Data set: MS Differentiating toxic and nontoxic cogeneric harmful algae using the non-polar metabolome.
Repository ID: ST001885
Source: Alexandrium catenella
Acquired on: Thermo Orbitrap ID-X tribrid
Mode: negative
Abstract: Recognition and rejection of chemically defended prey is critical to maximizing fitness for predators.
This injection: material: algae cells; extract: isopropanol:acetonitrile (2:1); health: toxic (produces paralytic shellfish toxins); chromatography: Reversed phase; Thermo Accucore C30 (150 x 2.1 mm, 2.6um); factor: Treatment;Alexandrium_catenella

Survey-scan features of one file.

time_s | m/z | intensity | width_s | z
176 | 864.563 | 1.1e6 | 3 | 1
176 | 979.564 | 6.5e5 | 4 | 1
177 | 898.626 | 7.8e5 | 3 | 1
177 | 413.375 | 3.8e6 | 4 | 1
177 | 158.975 | 1.4e6 | 4 | 1
178 | 806.564 | 6.5e5 | 4 | 1
178 | 815.496 | 9.2e5 | 4 | 1
179 | 907.483 | 3.7e6 | 3 | 1
179 | 665.417 | 8.2e5 | 4 | 1
179 | 814.548 | 5.7e5 | 4 | 1
180 | 953.473 | 1.7e6 | 3 | 1
180 | 839.495 | 1.4e8 | 4 | 1
180 | 1633.994 | 2.3e6 | 3 | 1
180 | 1029.580 | 1.4e6 | 4 | 1
180 | 829.468 | 1.3e6 | 4 | 1
181 | 564.344 | 1.1e6 | 4 | 1
181 | 1732.013 | 1.0e6 | 3 | 1
181 | 937.514 | 2.6e7 | 4 | 1
181 | 837.483 | 3.1e6 | 4 | 1
182 | 1531.950 | 1.0e6 | 3 | 1
182 | 737.451 | 4.1e7 | 4 | 1
182 | 199.805 | 7.6e5 | 3 | -
183 | 976.616 | 5.4e6 | 4 | 1
183 | 811.467 | 3.1e6 | 4 | 1
183 | 197.808 | 1.5e6 | 4 | -
183 | 195.811 | 1.2e6 | 3 | -
183 | 606.457 | 7.8e5 | 6 | -
183 | 1005.580 | 4.4e5 | 4 | 1
184 | 846.574 | 2.1e6 | 3 | 1
185 | 890.579 | 3.1e6 | 3 | 1
185 | 604.461 | 1.8e7 | 6 | 1
185 | 1093.617 | 1.6e6 | 4 | 1
185 | 505.333 | 1.1e6 | 4 | -
185 | 815.496 | 7.8e5 | 4 | 1
186 | 746.542 | 1.2e7 | 4 | 1
186 | 678.495 | 1.3e6 | 3 | 1
186 | 831.483 | 8.2e5 | 5 | 1
186 | 669.404 | 5.6e5 | 5 | 1
187 | 841.511 | 7.9e7 | 4 | 1
187 | 876.584 | 1.6e7 | 4 | 1
187 | 909.498 | 5.7e6 | 4 | 1
187 | 790.548 | 1.3e6 | 4 | 1
187 | 682.526 | 1.1e6 | 3 | 1
187 | 955.488 | 8.4e5 | 4 | 1
187 | 1673.098 | 5.5e5 | 3 | 1
187 | 1543.056 | 4.5e5 | 3 | 1
187 | 1638.025 | 8.7e5 | 3 | 1
188 | 768.527 | 1.3e6 | 4 | 1
188 | 866.579 | 7.0e5 | 4 | 1
190 | 813.483 | 9.8e6 | 4 | 1
190 | 865.511 | 2.2e6 | 3 | 1
190 | 158.975 | 7.3e5 | 4 | -
191 | 763.467 | 2.7e7 | 3 | 1
191 | 197.808 | 1.0e6 | 2 | -
191 | 693.418 | 9.5e5 | 3 | 1
191 | 649.411 | 9.5e5 | 3 | 1
191 | 766.547 | 7.6e5 | 4 | 1
191 | 831.455 | 4.9e5 | 3 | 1
192 | 817.511 | 7.5e6 | 3 | 1
192 | 765.480 | 7.8e5 | 2 | 1
193 | 984.582 | 7.0e5 | 4 | 1
193 | 1043.601 | 5.8e5 | 4 | 1
194 | 916.594 | 6.1e7 | 4 | 1
194 | 1788.191 | 1.4e6 | 3 | 1
194 | 459.327 | 5.5e5 | 3 | 1
194 | 906.567 | 4.4e5 | 3 | 1
195 | 931.563 | 1.8e6 | 4 | 1
195 | 618.477 | 9.4e6 | 4 | 1
196 | 1688.161 | 1.6e6 | 3 | 1
197 | 644.474 | 5.8e5 | 5 | 1
197 | 816.563 | 1.2e8 | 5 | 1
197 | 867.527 | 5.8e5 | 4 | 1
198 | 1588.129 | 5.5e6 | 4 | 1
198 | 806.536 | 6.4e5 | 6 | 1
198 | 718.511 | 5.9e5 | 6 | 1
199 | 716.532 | 8.8e5 | 4 | 1
199 | 789.483 | 1.9e6 | 4 | 1
200 | 839.498 | 7.3e5 | 5 | 1
201 | 922.561 | 1.6e6 | 4 | 1
201 | 884.551 | 8.5e5 | 7 | 1
201 | 680.511 | 7.0e5 | 4 | 1
201 | 649.480 | 6.9e5 | 6 | 1
202 | 955.564 | 7.2e5 | 6 | 1
202 | 815.499 | 5.8e5 | 6 | 1
203 | 863.564 | 9.4e5 | 4 | 1
203 | 787.500 | 1.3e7 | 4 | 1
203 | 981.580 | 1.4e6 | 6 | 1
203 | 842.579 | 4.8e5 | 5 | 1
204 | 918.610 | 5.8e5 | 4 | 1
204 | 855.488 | 4.8e5 | 4 | 1
204 | 441.406 | 1.8e7 | 4 | 1
204 | 837.814 | 3.0e6 | 4 | 1
204 | 158.975 | 2.6e6 | 5 | 1
204 | 431.378 | 2.2e6 | 4 | 1
204 | 555.383 | 1.3e6 | 4 | 1
204 | 827.786 | 7.1e5 | 4 | 1
205 | 881.548 | 4.1e6 | 4 | 1
205 | 509.395 | 5.5e5 | 5 | -
206 | 834.595 | 8.4e5 | 4 | 1
206 | 818.579 | 1.4e6 | 3 | 1
206 | 664.516 | 7.2e5 | 3 | 1
206 | 1283.701 | 4.9e5 | 4 | 1
206 | 639.531 | 4.3e5 | 4 | 1
207 | 197.808 | 1.7e6 | 2 | -
207 | 195.811 | 1.3e6 | 2 | -
207 | 199.805 | 9.4e5 | 2 | -
207 | 893.542 | 1.7e6 | 4 | 1
208 | 833.471 | 8.5e5 | 7 | 1
209 | 1632.006 | 1.6e6 | 5 | 1
209 | 1403.972 | 6.9e5 | 6 | 1
210 | 765.483 | 2.2e8 | 5 | 1
210 | 865.514 | 5.9e7 | 5 | 1
210 | 1531.975 | 3.5e6 | 4 | 1
211 | 793.510 | 2.3e6 | 2 | 1
211 | 813.481 | 5.9e5 | 5 | 1
212 | 874.605 | 7.9e5 | 4 | 1
212 | 748.514 | 5.2e5 | 6 | 1
212 | 848.520 | 5.0e5 | 5 | 1
212 | 646.490 | 2.5e6 | 4 | 1
213 | 791.498 | 7.5e6 | 4 | 1
213 | 794.506 | 1.1e6 | 3 | 1
213 | 830.579 | 7.2e5 | 3 | 1
213 | 957.580 | 5.7e5 | 4 | 1
214 | 1121.649 | 6.2e6 | 4 | 1
214 | 805.558 | 3.0e6 | 4 | 1
214 | 791.543 | 1.1e6 | 5 | 1
215 | 904.616 | 1.8e7 | 4 | 1
215 | 637.479 | 3.2e6 | 6 | 1
216 | 774.574 | 1.2e7 | 4 | 1
216 | 743.487 | 5.6e5 | 5 | 1
217 | 818.579 | 1.6e6 | 5 | 1
217 | 881.519 | 1.1e7 | 5 | 1
217 | 865.580 | 6.3e5 | 5 | 1
218 | 769.511 | 3.3e6 | 4 | 1
219 | 796.558 | 1.6e7 | 4 | 1
219 | 800.589 | 1.4e6 | 4 | 1
219 | 864.546 | 1.1e6 | 4 | 1
219 | 983.503 | 5.8e5 | 4 | 1
219 | 910.536 | 6.5e5 | 4 | 1
219 | 786.530 | 4.9e5 | 6 | 1
220 | 491.342 | 8.1e6 | 4 | 1
220 | 537.348 | 8.8e5 | 4 | 1
220 | 492.342 | 8.2e5 | 4 | 1
220 | 1017.577 | 8.0e5 | 4 | 1
220 | 1259.701 | 7.7e5 | 5 | 1
221 | 867.530 | 8.7e5 | 4 | 1
221 | 835.569 | 4.3e5 | 4 | 1
221 | 794.579 | 1.1e6 | 4 | 1
222 | 983.595 | 7.2e5 | 4 | 1
223 | 158.975 | 1.0e6 | 8 | -
223 | 747.465 | 7.3e5 | 3 | 1
223 | 817.436 | 4.7e5 | 4 | 1
223 | 819.574 | 1.6e6 | 4 | 1
223 | 805.559 | 6.2e5 | 6 | 1
223 | 1013.514 | 4.8e5 | 4 | 1
224 | 1171.664 | 1.7e6 | 5 | 1
224 | 791.499 | 1.5e6 | 5 | 1
225 | 744.491 | 1.4e6 | 4 | 1
225 | 793.511 | 8.1e5 | 5 | 1
225 | 816.519 | 4.4e5 | 4 | 1
226 | 967.508 | 9.1e5 | 4 | 1
226 | 751.421 | 5.9e5 | 3 | 1
226 | 651.495 | 1.3e7 | 4 | 1
226 | 819.527 | 2.5e6 | 4 | 1
226 | 687.472 | 1.2e6 | 3 | 1
226 | 765.488 | 8.3e5 | 3 | 1
226 | 680.510 | 5.7e5 | 4 | 1
226 | 1027.583 | 5.6e5 | 3 | 1
226 | 811.479 | 4.6e5 | 3 | 1
227 | 959.595 | 1.2e7 | 3 | 1
227 | 630.474 | 4.8e5 | 3 | 1
228 | 807.575 | 1.1e6 | 7 | 1
230 | 834.567 | 6.5e5 | 6 | -
231 | 844.595 | 1.4e8 | 6 | 1
231 | 1644.193 | 6.2e6 | 4 | 1
232 | 719.487 | 1.3e6 | 6 | 1
232 | 720.490 | 6.2e5 | 5 | 1
232 | 793.559 | 5.5e5 | 9 | 1
233 | 745.502 | 3.2e6 | 3 | 1
233 | 744.563 | 1.2e6 | 5 | 1
233 | 912.582 | 8.0e5 | 9 | 1
234 | 870.610 | 1.6e6 | 4 | 1
234 | 972.627 | 1.1e6 | 4 | 1
234 | 772.558 | 5.6e5 | 4 | 1
235 | 585.328 | 6.9e5 | 4 | 1
236 | 743.487 | 1.0e7 | 4 | 1
236 | 762.529 | 2.1e6 | 6 | 1
236 | 550.449 | 1.4e6 | 4 | 1
237 | 697.501 | 1.5e6 | 5 | 1
237 | 811.478 | 6.0e5 | 4 | 1
237 | 687.472 | 4.5e5 | 6 | 1
237 | 765.488 | 4.4e5 | 4 | 1
238 | 815.531 | 2.0e7 | 4 | 1
238 | 1009.611 | 3.5e6 | 4 | 1
238 | 883.519 | 7.2e5 | 5 | 1
238 | 771.526 | 5.8e5 | 4 | -
238 | 850.560 | 6.7e5 | 5 | 1
239 | 796.558 | 1.7e6 | 4 | 1
239 | 967.508 | 1.0e6 | 5 | 1
239 | 876.576 | 7.4e5 | 4 | 1
